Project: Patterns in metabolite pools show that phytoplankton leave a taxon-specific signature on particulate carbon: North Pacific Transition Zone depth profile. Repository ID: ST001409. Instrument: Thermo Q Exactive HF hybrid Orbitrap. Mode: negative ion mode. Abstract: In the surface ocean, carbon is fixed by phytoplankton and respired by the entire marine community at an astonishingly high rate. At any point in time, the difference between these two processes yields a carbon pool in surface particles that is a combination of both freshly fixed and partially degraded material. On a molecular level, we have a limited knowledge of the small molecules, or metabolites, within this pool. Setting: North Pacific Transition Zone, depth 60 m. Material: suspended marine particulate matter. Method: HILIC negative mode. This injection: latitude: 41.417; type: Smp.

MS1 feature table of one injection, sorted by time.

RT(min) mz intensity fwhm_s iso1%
10.95 517.325 1.7e5 10 -
10.95 784.339 1.3e5 12 -
10.95 551.995 1.3e5 13 -
10.95 658.668 1.3e5 13 -
10.95 765.339 1.1e5 15 -
10.95 642.331 1.0e5 13 -
10.95 838.507 9.8e4 11 58
10.95 841.003 8.0e4 19 -
10.95 587.331 7.3e4 9 32
10.95 800.010 7.2e4 12 -
10.95 703.504 6.9e4 12 50
10.95 835.511 6.7e4 7 -
10.95 643.662 6.3e4 8 -
10.95 728.672 6.2e4 14 -
10.95 639.668 6.0e4 16 -
10.95 786.336 5.7e4 9 -
10.95 748.338 5.6e4 5 -
10.95 838.257 5.2e4 6 77
10.95 821.670 5.1e4 7 -
10.95 607.662 4.7e4 12 -
10.95 691.339 4.6e4 13 -
10.95 590.658 4.5e4 9 -
10.95 821.005 4.2e4 19 -
10.95 679.663 3.8e4 15 -
10.95 131.275 3.5e4 16 -
10.95 128.864 3.3e4 13 -
10.95 84.950 3.2e4 12 -
10.95 531.664 3.2e4 7 -
10.95 805.334 3.1e4 9 -
10.95 833.348 2.9e4 12 -
10.95 129.269 2.9e4 13 -
10.95 874.673 2.9e4 18 -
10.95 680.328 2.7e4 13 -
10.95 128.516 2.7e4 11 -
10.95 112.913 2.7e4 16 -
10.95 170.833 2.7e4 7 -
10.95 204.849 2.6e4 7 -
10.97 515.994 3.8e5 20 -
10.97 694.003 2.9e5 14 22
10.97 436.488 2.4e5 26 -
